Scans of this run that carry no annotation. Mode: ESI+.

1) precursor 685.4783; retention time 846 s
[108.0866 501],
[117.0934 404],
[157.0993 387],
[273.1843 461],
[313.1980 455],
[331.2014 414],
[380.2478 670],
[380.7442 431],
[389.2470 623],
[390.2561 535],
[409.2610 744],
[409.7579 677],
[438.2850 818],
[447.2921 579],
[467.3056 785],
[467.8062 586],
[525.3525 434],
[554.3704 532],
[554.8776 508],
[563.3809 475],
[621.4128 748],
[641.9245 401],
[679.4521 556],
[682.1202 451],
[682.4647 1000],
[682.7923 613],
[683.1252 559]

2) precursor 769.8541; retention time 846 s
[115.0771 88],
[133.0819 64],
[148.0024 89],
[175.1282 89],
[215.1557 94],
[255.1524 88],
[273.1930 105],
[331.2364 81],
[357.2787 102],
[384.8971 64],
[403.9028 61],
[405.2500 74],
[409.7647 78],
[430.9554 81],
[447.2875 79],
[475.8081 77],
[488.2904 137],
[496.3425 77],
[570.3143 81],
[622.4327 80],
[679.4564 99],
[716.8031 62],
[722.2857 63],
[725.4449 69],
[737.6693 92],
[766.2762 61],
[767.5137 93],
[769.8525 1000]

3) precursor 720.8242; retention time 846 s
[117.0905 76],
[157.1216 75],
[158.1174 65],
[175.1308 86],
[237.1730 64],
[280.1212 64],
[331.2125 88],
[351.2139 93],
[394.1550 65],
[409.7796 84],
[419.2676 93],
[438.3011 88],
[447.2985 64],
[466.2922 83],
[503.3216 88],
[506.3148 79],
[519.3452 74],
[525.3583 78],
[545.3666 95],
[563.3761 77],
[578.8918 78],
[665.4343 74],
[669.9747 64],
[679.4656 110],
[717.1494 122],
[717.8010 93],
[718.7270 84],
[720.8226 1000]

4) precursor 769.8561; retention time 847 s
[115.0781 72],
[117.0939 77],
[188.0969 60],
[206.1398 102],
[207.0208 66],
[273.1962 96],
[331.2130 70],
[351.7298 63],
[366.2259 59],
[380.2368 62],
[390.2518 72],
[415.2559 61],
[417.2675 62],
[435.3084 67],
[447.2681 94],
[468.3032 58],
[475.3019 89],
[483.2927 59],
[504.3474 60],
[569.3593 60],
[579.3643 89],
[599.3774 69],
[615.1343 65],
[625.4210 86],
[753.4877 95],
[766.5327 74],
[767.1652 62],
[769.8516 1000]

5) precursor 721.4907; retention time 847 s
[117.0924 69],
[137.1027 104],
[144.0767 103],
[175.1364 114],
[197.1164 123],
[215.1438 63],
[349.2112 69],
[373.2363 97],
[415.9382 71],
[419.2487 71],
[433.2865 78],
[438.2866 74],
[441.7892 63],
[447.2960 63],
[487.8008 63],
[489.3160 75],
[515.7411 64],
[518.3373 80],
[535.3479 77],
[620.3977 66],
[621.4205 84],
[622.3998 102],
[667.4630 79],
[690.8953 69],
[709.9853 64],
[719.5056 66],
[719.5737 93],
[721.4926 1000]

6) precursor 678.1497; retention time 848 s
[117.0901 373],
[186.1241 304],
[233.1730 448],
[313.1931 412],
[342.7179 410],
[351.2208 444],
[371.2350 501],
[380.2417 1000],
[380.7448 313],
[389.2509 395],
[409.2656 834],
[409.7664 392],
[438.2865 821],
[438.7878 688],
[447.2902 685],
[466.3008 295],
[467.3076 688],
[467.8079 302],
[468.3116 313],
[487.3311 315],
[496.3204 406],
[496.8252 379],
[505.3332 437],
[524.3368 301],
[525.3453 373],
[545.8579 297],
[554.3632 348],
[583.8928 315]

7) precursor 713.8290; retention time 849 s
[117.0920 742],
[175.1269 441],
[208.1376 605],
[233.1710 530],
[292.2169 451],
[351.2208 502],
[373.2283 517],
[380.2544 432],
[431.2739 859],
[431.7845 493],
[432.2706 667],
[433.2758 502],
[438.2885 460],
[438.7874 441],
[447.2870 441],
[460.2998 991],
[467.3001 812],
[489.8174 652],
[496.3430 629],
[505.3224 493],
[518.8320 535],
[547.3725 441],
[554.8674 446],
[679.4581 563],
[710.7922 507],
[711.4800 1000],
[711.8158 981],
[712.1281 718]

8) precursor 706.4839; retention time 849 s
[117.0931 181],
[158.1050 130],
[166.1277 125],
[175.1332 200],
[233.1676 130],
[302.7062 122],
[313.1912 249],
[338.6958 122],
[371.2337 124],
[388.2273 155],
[389.2545 146],
[429.2927 162],
[467.8080 125],
[496.3260 168],
[505.3391 146],
[545.3699 132],
[563.3884 159],
[563.6702 124],
[583.3905 130],
[611.9155 122],
[646.7458 122],
[685.9136 135],
[702.4885 132],
[703.4616 203],
[704.2149 174],
[704.4772 219],
[704.5331 151],
[706.4806 1000]

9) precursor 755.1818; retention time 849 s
[124.0809 102],
[175.1279 78],
[188.1078 65],
[195.7976 66],
[233.1728 89],
[244.1620 59],
[371.2184 59],
[390.2569 65],
[425.2569 71],
[464.0448 60],
[487.3369 61],
[516.8444 107],
[519.5989 63],
[525.8581 62],
[533.3299 62],
[535.3423 59],
[591.8828 66],
[593.3798 80],
[701.4605 68],
[711.4344 78],
[714.4642 59],
[714.7263 107],
[744.9952 65],
[751.5002 78],
[751.8210 95],
[752.5218 59],
[752.9921 95],
[755.1761 1000]

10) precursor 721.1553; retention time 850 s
[186.1283 42],
[197.1135 37],
[380.7425 38],
[402.2574 28],
[403.0113 26],
[431.2794 37],
[433.2623 35],
[447.2925 45],
[460.7951 41],
[461.2832 27],
[481.3303 27],
[489.3192 47],
[496.8455 26],
[515.3435 27],
[607.3910 32],
[642.6882 30],
[650.9842 26],
[666.4164 34],
[667.4523 42],
[679.4557 51],
[710.6938 31],
[718.8719 29],
[719.4941 44],
[721.1558 1000]

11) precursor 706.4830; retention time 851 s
[137.1051 58],
[166.0847 39],
[175.1306 39],
[186.1245 35],
[218.1127 34],
[224.1648 51],
[233.1714 48],
[366.2178 45],
[389.2429 42],
[429.2826 56],
[438.2852 41],
[448.2885 37],
[467.3067 51],
[487.3289 41],
[525.3309 53],
[525.8397 39],
[563.3871 41],
[583.3880 41],
[621.4063 77],
[679.4493 66],
[687.1232 37],
[703.4749 38],
[703.7166 44],
[703.9466 42],
[704.1038 45],
[704.2222 52],
[704.7103 42],
[706.4799 1000]

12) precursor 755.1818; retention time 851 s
[117.0913 91],
[184.0396 44],
[219.0441 62],
[273.1831 47],
[291.2129 42],
[345.2209 39],
[371.2383 45],
[389.2526 46],
[410.2632 59],
[442.8273 39],
[453.7619 39],
[468.2817 41],
[484.6719 42],
[504.3072 47],
[570.3686 49],
[585.4764 73],
[613.3491 53],
[698.4324 44],
[701.8061 46],
[706.7943 46],
[714.4705 48],
[737.5066 44],
[751.5193 68],
[751.7860 39],
[752.5597 44],
[752.8733 40],
[753.5069 59],
[755.1780 1000]

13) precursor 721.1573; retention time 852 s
[186.1206 32],
[273.1889 28],
[281.8427 26],
[351.2253 27],
[402.7624 44],
[407.2536 27],
[423.2520 27],
[431.2817 33],
[489.3080 44],
[496.3162 51],
[505.3267 28],
[518.0218 28],
[537.3225 34],
[549.3555 32],
[563.3575 31],
[621.4243 48],
[622.4389 31],
[665.4425 29],
[671.4438 32],
[703.9562 26],
[716.5087 30],
[718.1527 29],
[719.0947 28],
[719.4898 28],
[721.1568 1000]

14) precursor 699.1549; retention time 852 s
[157.1058 447],
[175.1342 320],
[313.2030 353],
[351.2209 606],
[371.2399 371],
[380.2414 360],
[380.7395 315],
[381.2426 409],
[389.2505 437],
[409.2631 586],
[419.2638 289],
[438.2809 708],
[438.7972 538],
[447.2988 574],
[466.2986 277],
[467.3075 1000],
[467.8097 437],
[505.3304 404],
[525.3491 373],
[525.3995 297],
[526.3579 287],
[554.3797 348],
[583.3779 464],
[621.4088 353],
[661.9578 393],
[679.4565 477],
[697.1318 277],
[697.4913 284]

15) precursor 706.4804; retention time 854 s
[117.0938 31],
[175.1382 20],
[273.1842 21],
[313.1934 18],
[351.2211 27],
[371.2424 27],
[380.2447 38],
[389.2520 33],
[390.2513 21],
[391.2563 18],
[409.2643 33],
[409.7668 19],
[420.2601 18],
[438.2814 33],
[447.2903 20],
[496.3339 29],
[496.8178 25],
[505.3290 18],
[516.3534 20],
[525.3532 28],
[525.8481 25],
[563.3690 34],
[621.4230 22],
[679.4557 43],
[703.4545 22],
[703.7153 37],
[703.9695 51],
[706.4810 1000]

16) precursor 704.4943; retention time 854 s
[117.0901 351],
[137.1088 373],
[157.1016 534],
[175.1318 370],
[215.1447 481],
[233.1743 460],
[313.2025 481],
[380.2411 441],
[383.2123 379],
[389.2487 630],
[409.2651 633],
[409.7663 401],
[447.2900 854],
[467.3014 376],
[468.3164 398],
[496.3288 550],
[496.8253 478],
[497.8166 419],
[503.3134 367],
[505.3314 441],
[554.3713 469],
[612.3961 357],
[619.3944 382],
[679.4587 432],
[701.4853 696],
[701.8156 786],
[702.1392 1000]

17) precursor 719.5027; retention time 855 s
[115.0742 571],
[175.1318 643],
[233.1730 595],
[284.1393 571],
[313.1973 542],
[371.2499 667],
[389.2469 494],
[401.9174 524],
[402.2577 709],
[433.2647 702],
[489.8250 709],
[490.3170 726],
[549.3577 726],
[554.3754 589],
[561.3729 685],
[606.4291 530],
[665.4385 785],
[681.6987 494],
[687.1603 518],
[701.2551 524],
[716.1602 1000],
[716.4818 1000],
[716.7906 702],
[717.0880 536],
[717.1483 958],
[717.2335 660],
[717.7252 828],
[717.9657 548]

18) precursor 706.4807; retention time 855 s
[117.0925 23],
[157.1024 31],
[175.1336 23],
[215.1489 19],
[322.1967 23],
[351.2206 27],
[351.7374 20],
[380.2462 24],
[409.2647 36],
[438.2833 46],
[447.2883 26],
[467.2951 22],
[467.8070 33],
[496.3448 24],
[505.3299 48],
[506.3454 24],
[554.3829 23],
[554.8688 20],
[563.3660 27],
[621.4141 38],
[622.4257 20],
[641.4682 18],
[679.4590 26],
[680.4744 22],
[703.7081 18],
[703.9557 23],
[704.2212 20],
[706.4814 1000]

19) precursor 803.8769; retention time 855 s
[117.0933 72],
[186.1197 74],
[247.8274 83],
[255.1653 82],
[291.2111 100],
[359.2044 77],
[381.2321 152],
[395.2663 83],
[409.2396 78],
[417.2474 150],
[504.3254 145],
[524.3555 78],
[533.3425 82],
[550.1027 74],
[576.3865 72],
[582.3785 82],
[584.3686 85],
[680.4695 87],
[700.9620 77],
[706.4854 115],
[715.0355 78],
[721.1420 84],
[721.1793 72],
[750.4924 76],
[754.7674 95],
[801.0467 147],
[802.2912 74],
[803.8737 1000]

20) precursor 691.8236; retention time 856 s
[115.0736 690],
[117.0936 637],
[118.0974 613],
[137.1059 732],
[157.1227 708],
[166.1290 1000],
[175.1299 780],
[186.1240 720],
[195.1494 714],
[209.1310 435],
[371.2392 613],
[389.2599 595],
[424.2722 452],
[503.3426 607],
[504.3075 494],
[505.3397 887],
[525.3951 452],
[526.3763 565],
[560.8958 488],
[563.3721 708],
[586.3621 571],
[604.4098 524],
[622.4089 542],
[673.6375 452],
[688.1393 738],
[689.2089 518],
[689.6271 506]

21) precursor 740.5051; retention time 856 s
[115.0770 52],
[175.1355 45],
[177.1291 42],
[201.1246 45],
[252.1566 41],
[361.2278 42],
[373.2422 65],
[425.9546 42],
[431.2903 49],
[493.5410 42],
[493.8107 47],
[498.2964 41],
[526.3486 50],
[532.0213 55],
[576.8923 52],
[591.3792 46],
[627.9209 43],
[635.1128 50],
[682.4645 49],
[687.1321 107],
[688.7683 42],
[708.2717 49],
[716.1429 67],
[721.1539 59],
[737.4882 69],
[737.6157 54],
[738.4969 49],
[740.5052 1000]

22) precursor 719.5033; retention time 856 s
[175.1362 867],
[176.1442 548],
[187.1375 615],
[197.1144 681],
[200.1211 548],
[229.1319 548],
[254.1490 704],
[351.7275 652],
[359.2383 704],
[402.2548 785],
[414.2396 548],
[438.7745 741],
[445.2683 570],
[460.8092 800],
[505.3340 807],
[548.0974 615],
[641.4150 711],
[667.7902 556],
[694.6894 645],
[715.4749 659],
[716.4725 926],
[716.7025 681],
[716.8176 815],
[717.1482 911],
[717.4796 1000],
[717.7657 593],
[717.9842 622]

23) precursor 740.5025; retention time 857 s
[117.0899 46],
[157.1031 56],
[175.1318 50],
[250.1513 55],
[373.2157 54],
[375.2231 47],
[380.2518 48],
[402.2516 67],
[409.7758 79],
[431.2961 51],
[433.2393 46],
[438.2855 48],
[438.7893 51],
[446.7983 66],
[467.8023 53],
[468.2863 57],
[513.3218 46],
[518.3618 54],
[554.8622 53],
[614.7205 48],
[621.3975 52],
[686.7979 88],
[687.4710 54],
[737.4940 46],
[737.5389 51],
[738.4673 47],
[738.9933 46],
[740.5048 1000]

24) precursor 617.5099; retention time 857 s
[197.7828 122],
[208.9624 231],
[248.9811 143],
[289.9366 160],
[311.9528 124],
[313.8459 130],
[321.2374 761],
[322.2384 212],
[323.2475 254],
[329.9642 169],
[333.2935 150],
[334.2388 124],
[337.1689 179],
[349.9631 171],
[374.7240 132],
[393.9726 154],
[394.9617 139],
[395.9687 128],
[415.9714 252],
[455.9792 205],
[457.9828 130],
[477.9871 491],
[538.2550 124],
[540.0032 914],
[558.0143 427],
[560.9854 132],
[615.0709 132],
[617.5085 1000]

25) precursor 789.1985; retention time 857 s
[148.0032 96],
[175.1358 77],
[208.1364 62],
[395.3019 75],
[409.2523 71],
[437.2709 81],
[486.2642 95],
[487.2703 75],
[488.2623 72],
[504.2725 71],
[504.3166 65],
[505.2781 97],
[565.3872 78],
[692.2933 65],
[706.1656 80],
[724.2612 78],
[735.4921 94],
[736.1725 68],
[736.5081 77],
[740.5428 71],
[750.9750 66],
[751.2227 125],
[751.7360 64],
[784.9605 77],
[785.2951 83],
[786.0203 94],
[786.5444 112],
[789.2001 1000]

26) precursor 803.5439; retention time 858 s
[157.1200 68],
[235.1607 67],
[255.1653 69],
[357.7086 63],
[380.2457 112],
[467.8084 65],
[476.3181 69],
[485.3165 66],
[505.3314 65],
[505.8014 63],
[554.8602 63],
[570.7188 64],
[586.7091 74],
[590.8933 64],
[613.4053 78],
[639.0813 65],
[668.4305 70],
[706.7895 63],
[715.7117 66],
[754.8495 65],
[759.7787 68],
[765.7812 64],
[771.6962 70],
[796.5507 83],
[799.8737 73],
[800.9250 103],
[801.0959 64],
[803.5377 1000]

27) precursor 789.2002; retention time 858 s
[99.0806 60],
[117.0895 75],
[148.0054 64],
[223.1232 48],
[347.1985 49],
[403.2393 58],
[431.2820 46],
[431.7596 48],
[432.2709 46],
[438.8013 50],
[439.2874 47],
[467.2957 55],
[486.2580 62],
[504.2693 81],
[504.8240 51],
[505.3367 52],
[533.3280 49],
[540.8714 58],
[545.3704 55],
[554.3585 63],
[657.4489 49],
[681.4626 50],
[730.8370 46],
[758.9230 55],
[771.5472 53],
[787.0576 80],
[787.2202 48],
[789.2013 1000]

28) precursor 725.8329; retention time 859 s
[108.0879 120],
[115.0757 129],
[117.0914 191],
[168.1054 130],
[186.1244 303],
[199.1313 135],
[215.1602 127],
[242.1921 122],
[244.1598 152],
[391.2609 159],
[429.2798 132],
[445.2711 135],
[447.2896 164],
[460.8354 152],
[467.2962 120],
[504.8305 186],
[505.3326 146],
[525.3479 321],
[622.3080 132],
[691.7538 120],
[706.1451 167],
[706.4845 194],
[706.8151 196],
[707.1371 146],
[722.4929 187],
[723.9957 129],
[724.2732 231],
[725.8256 1000]

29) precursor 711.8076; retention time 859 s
[117.1099 193],
[148.9839 174],
[250.0663 236],
[255.1621 252],
[259.1610 183],
[263.0683 171],
[313.2185 174],
[335.7322 174],
[342.2161 179],
[371.1305 183],
[380.2430 260],
[431.2744 169],
[438.2729 257],
[460.3103 176],
[460.7884 260],
[466.3029 176],
[505.3206 193],
[542.3304 183],
[554.3607 293],
[634.4207 169],
[679.1550 205],
[679.4549 202],
[681.9377 188],
[706.9587 174],
[708.1159 226],
[708.1511 248],
[711.8049 1000]

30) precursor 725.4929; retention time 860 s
[115.0750 85],
[117.0932 97],
[140.0656 73],
[157.1024 100],
[186.1193 102],
[380.2541 98],
[403.9111 63],
[438.7942 97],
[461.2770 61],
[473.2999 83],
[474.5433 61],
[496.3424 89],
[504.3407 87],
[505.3438 81],
[621.4229 72],
[679.4582 143],
[682.7906 61],
[705.6684 66],
[706.4752 104],
[706.8224 62],
[721.8278 136],
[725.4917 1000]

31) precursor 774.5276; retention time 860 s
[157.1002 89],
[176.1434 70],
[180.1045 70],
[380.2457 72],
[389.2619 143],
[429.2803 104],
[480.3139 70],
[490.3029 73],
[505.3420 120],
[532.9905 69],
[553.3892 77],
[584.3976 84],
[613.3842 71],
[640.9241 95],
[687.4477 81],
[709.7292 79],
[716.7951 113],
[717.1470 74],
[721.1420 96],
[729.9821 73],
[754.8548 80],
[755.1858 81],
[759.7239 93],
[771.1325 76],
[771.6797 73],
[772.5095 112],
[772.7745 97],
[774.5266 1000]

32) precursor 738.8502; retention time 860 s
[197.1144 383],
[244.1661 402],
[350.2164 425],
[351.2145 580],
[400.7694 542],
[409.2661 612],
[431.2543 365],
[435.2756 435],
[438.2934 930],
[467.7999 491],
[489.3203 406],
[490.3219 425],
[525.3484 486],
[554.8556 598],
[583.3914 425],
[584.3861 486],
[639.4236 388],
[644.7540 378],
[679.4697 528],
[682.4474 491],
[687.1428 491],
[703.5025 528],
[735.4897 664],
[735.8419 897],
[736.1596 1000],
[736.4980 827],
[736.8240 383],
[737.0453 374]

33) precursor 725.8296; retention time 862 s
[108.0874 35],
[233.1788 54],
[273.1848 55],
[322.7080 33],
[371.2258 46],
[380.2433 37],
[389.2508 44],
[438.2890 49],
[441.3089 39],
[447.2847 46],
[448.2875 38],
[503.3318 37],
[507.3273 35],
[525.3517 50],
[549.3518 53],
[554.3691 51],
[554.8663 42],
[621.4185 68],
[651.4167 37],
[679.4524 39],
[682.3125 40],
[690.4778 44],
[692.2046 35],
[706.1488 51],
[722.4728 44],
[725.8245 1000]

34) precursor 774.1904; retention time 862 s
[117.0949 75],
[253.1982 55],
[366.2204 120],
[389.2546 80],
[395.7732 54],
[410.0098 53],
[424.2601 82],
[433.2535 58],
[438.2878 56],
[445.2644 83],
[467.3179 97],
[525.3402 54],
[541.3873 52],
[554.1060 53],
[569.8778 77],
[601.2165 60],
[601.3971 73],
[679.4480 60],
[714.4884 51],
[729.2372 53],
[735.6392 53],
[764.8674 57],
[770.5076 68],
[771.1052 66],
[771.3398 118],
[771.8185 55],
[772.2239 64],
[774.1928 1000]

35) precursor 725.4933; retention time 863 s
[157.1207 25],
[175.1340 28],
[233.1703 34],
[313.2041 29],
[351.2197 24],
[371.2574 28],
[387.2357 28],
[389.2502 43],
[390.2508 32],
[409.2640 74],
[429.2818 24],
[448.2831 35],
[467.3113 34],
[468.3098 26],
[496.3337 28],
[505.3359 47],
[525.3546 24],
[525.8459 25],
[554.3609 25],
[563.3789 24],
[574.8898 37],
[582.3838 39],
[583.3915 30],
[661.4404 25],
[667.7726 25],
[721.8344 28],
[722.4508 37],
[725.4925 1000]

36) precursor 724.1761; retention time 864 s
[137.1078 430],
[157.1062 529],
[175.1324 562],
[313.1954 417],
[371.2394 839],
[380.2440 508],
[380.7416 409],
[389.2461 686],
[409.2667 512],
[409.7687 455],
[438.2875 521],
[447.2967 810],
[467.3058 661],
[467.8011 611],
[525.3517 512],
[563.3851 711],
[612.4092 401],
[621.4088 426],
[679.4599 430],
[720.8165 483],
[720.8318 397],
[721.1533 769],
[721.4903 1000],
[721.8358 562],
[721.8824 558],
[721.9781 558],
[722.2173 409],
[722.5033 579]

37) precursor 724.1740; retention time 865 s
[117.0920 765],
[166.1270 548],
[175.1322 465],
[186.1245 898],
[215.1419 502],
[244.1679 502],
[331.2135 613],
[380.2430 719],
[409.2586 1000],
[409.7664 719],
[429.2900 502],
[438.2827 857],
[447.2844 677],
[447.3222 498],
[467.3042 456],
[467.8123 544],
[496.3374 553],
[554.3667 489],
[574.8962 498],
[583.3859 737],
[621.4022 972],
[680.4612 465],
[720.8199 668],
[721.1553 996],
[721.4991 815],
[721.8254 512],
[721.9965 590],
[722.0987 581]

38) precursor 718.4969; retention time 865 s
[117.0936 494],
[175.1323 448],
[186.1222 356],
[273.1905 469],
[291.2138 362],
[313.1974 652],
[342.7280 356],
[371.2339 460],
[380.2431 535],
[389.2486 512],
[409.2652 741],
[438.2827 695],
[438.7824 535],
[447.2941 753],
[467.3054 790],
[495.8252 428],
[496.3261 356],
[497.3373 382],
[525.3398 543],
[525.8474 561],
[603.4128 368],
[622.4244 480],
[640.9444 396],
[661.4489 440],
[679.4662 552],
[716.1461 578],
[716.4785 1000],
[716.8140 469]

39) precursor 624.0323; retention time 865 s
[393.9710 31],
[413.9738 22],
[415.9685 27],
[455.9857 32],
[475.9948 33],
[477.9895 50],
[540.0057 121],
[541.0067 21],
[558.0166 36],
[622.0297 1000]

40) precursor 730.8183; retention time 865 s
[117.0926 585],
[157.0957 903],
[371.2432 718],
[389.2443 1000],
[409.2681 837],
[429.2901 630],
[437.1545 585],
[438.7958 755],
[447.2927 881],
[449.9549 630],
[450.9518 570],
[504.8352 593],
[505.3379 829],
[518.3527 807],
[519.3484 563],
[533.3352 570],
[547.3582 859],
[706.1430 696],
[706.4865 948],
[727.1635 696],
[727.5054 696],
[727.9810 570],
[728.6988 755],
[728.8212 622],
[728.8803 659],
[728.9788 896],
[729.2181 859],
[730.8173 718]

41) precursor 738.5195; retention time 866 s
[137.1113 383],
[175.1336 679],
[301.8416 359],
[302.7066 459],
[313.1990 383],
[342.7151 344],
[375.2302 435],
[400.2631 340],
[409.2928 340],
[409.7679 545],
[431.7898 469],
[467.3094 627],
[487.3301 340],
[505.3285 373],
[547.6877 378],
[555.6248 344],
[636.2571 344],
[650.7567 340],
[682.1617 354],
[696.7260 344],
[734.7433 378],
[735.4859 718],
[735.7416 416],
[735.8146 1000],
[736.1584 464],
[736.4878 541],
[736.8237 737],
[738.5102 387]

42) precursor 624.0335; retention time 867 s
[393.9691 24],
[415.9730 23],
[455.9844 27],
[475.9912 24],
[477.9897 40],
[540.0059 118],
[541.0073 24],
[558.0159 42],
[622.0287 1000],
[624.0342 25]

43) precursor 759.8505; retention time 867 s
[175.1379 73],
[331.2077 75],
[380.2616 66],
[393.2511 69],
[445.2701 67],
[447.2938 69],
[467.2949 73],
[482.3079 80],
[504.8148 69],
[514.4364 67],
[619.7493 68],
[679.4623 65],
[702.1678 66],
[706.1478 193],
[706.4839 136],
[706.8363 97],
[717.9713 103],
[718.2307 70],
[718.7073 67],
[725.1512 77],
[740.5215 83],
[741.9302 73],
[751.0981 70],
[755.1834 70],
[756.1875 89],
[758.0129 83],
[758.3037 73],
[759.8539 1000]

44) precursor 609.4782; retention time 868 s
[121.1063 100],
[146.1217 76],
[161.1349 89],
[200.1521 87],
[214.1659 71],
[264.0798 87],
[283.2680 86],
[287.0050 95],
[299.3055 86],
[303.1776 83],
[311.0317 103],
[327.2235 1000],
[327.3407 130],
[328.2270 329],
[329.2385 84],
[395.7453 102],
[402.2650 100],
[426.4190 94],
[438.1412 103],
[447.2950 75],
[542.3631 106],
[548.3259 98],
[554.3823 73],
[567.3102 73],
[588.3688 92],
[598.6815 75],
[607.3954 79],
[609.4854 456]

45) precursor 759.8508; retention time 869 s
[273.1735 45],
[311.1791 44],
[364.2311 43],
[423.7846 42],
[430.2964 43],
[439.2861 44],
[447.8002 42],
[453.8174 41],
[466.2927 50],
[489.8166 60],
[492.8870 41],
[518.3289 63],
[666.4323 58],
[706.1342 137],
[706.4828 101],
[706.8203 67],
[707.1431 65],
[718.2164 42],
[719.4811 43],
[724.4435 43],
[737.4996 44],
[748.3624 45],
[750.6889 47],
[756.0401 68],
[756.5214 55],
[756.6388 43],
[757.5184 59],
[759.8498 1000]

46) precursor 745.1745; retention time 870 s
[157.0957 121],
[186.1200 328],
[215.7855 123],
[261.1353 133],
[313.1906 148],
[357.8856 143],
[396.1969 134],
[453.8429 128],
[466.2975 176],
[518.8443 179],
[533.6892 119],
[534.3376 129],
[707.1973 119],
[714.0889 123],
[725.4974 151],
[725.8293 383],
[725.9442 156],
[726.1755 136],
[726.4951 167],
[737.4870 123],
[740.1207 133],
[741.0090 126],
[741.1390 141],
[742.0983 201],
[742.5178 182],
[743.0688 126],
[743.4891 307],
[745.1774 1000]

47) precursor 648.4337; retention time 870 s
[108.0880 124],
[179.1870 120],
[233.1690 118],
[264.2637 233],
[303.1705 133],
[305.1248 116],
[313.8672 116],
[330.2341 118],
[380.7466 165],
[405.7292 124],
[409.2766 143],
[438.7872 118],
[439.2751 125],
[478.3053 131],
[495.3246 120],
[505.3362 151],
[526.3720 171],
[554.3687 124],
[599.4493 155],
[609.4744 130],
[614.7504 125],
[622.0255 116],
[628.1307 131],
[628.7394 149],
[637.2066 149],
[645.1585 124],
[648.4312 1000]

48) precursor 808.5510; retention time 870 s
[195.8062 85],
[282.1604 81],
[344.2126 83],
[359.2197 81],
[371.2266 82],
[504.3122 110],
[518.9874 83],
[554.3682 106],
[555.3480 82],
[568.3537 85],
[590.3884 91],
[593.3661 85],
[599.8801 88],
[621.4405 83],
[640.7580 98],
[648.9097 82],
[676.0781 102],
[725.5065 86],
[744.8441 85],
[764.5591 99],
[765.7705 91],
[786.5009 81],
[794.1151 85],
[795.7031 82],
[806.0323 83],
[806.3205 88],
[806.8849 98],
[808.5540 1000]

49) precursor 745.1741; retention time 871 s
[108.0984 46],
[137.1067 46],
[254.1428 48],
[261.1482 48],
[302.2122 45],
[369.9814 51],
[380.2463 79],
[416.7794 49],
[417.1696 56],
[445.2785 55],
[447.2880 52],
[505.3304 55],
[631.6372 59],
[686.7768 54],
[699.4019 57],
[725.4948 118],
[725.8251 92],
[726.1556 105],
[726.5072 70],
[729.9824 60],
[731.0874 45],
[732.9373 47],
[737.5020 57],
[740.2617 62],
[741.5009 73],
[742.1589 46],
[743.0759 60],
[745.1752 1000]

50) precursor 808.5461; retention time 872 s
[244.1662 85],
[302.1979 76],
[383.7388 85],
[431.1956 83],
[445.7643 81],
[450.3012 84],
[451.2900 76],
[467.3181 79],
[510.3325 75],
[524.2467 99],
[524.5837 78],
[525.3452 88],
[671.9550 83],
[697.4506 90],
[722.4417 86],
[726.1609 98],
[729.5099 83],
[745.8277 83],
[748.3572 93],
[757.4987 76],
[759.8626 133],
[780.0840 86],
[790.9105 92],
[800.7919 84],
[804.5771 78],
[805.5457 86],
[806.5475 155],
[808.5475 1000]

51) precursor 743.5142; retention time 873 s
[117.0885 259],
[244.1600 272],
[291.2157 298],
[380.2531 294],
[389.2509 388],
[393.1999 259],
[429.2761 320],
[431.7883 311],
[438.2912 453],
[447.2862 323],
[470.9606 256],
[495.3038 385],
[496.3248 262],
[554.3620 314],
[621.4166 349],
[679.4478 262],
[726.6304 278],
[732.6842 259],
[737.5027 531],
[739.9988 408],
[740.1686 583],
[740.5031 1000],
[740.8347 618],
[741.1706 689],
[741.2917 275],
[741.4978 547],
[741.8353 592],
[741.9949 346]

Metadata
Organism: Homo sapiens
MS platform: maXis
Study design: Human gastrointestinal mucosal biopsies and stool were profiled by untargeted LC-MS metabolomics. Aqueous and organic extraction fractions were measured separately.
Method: aqueous extract, maXis
Material: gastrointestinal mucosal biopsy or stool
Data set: Human dataset
Keywords: Human, Gastrointestinal tract
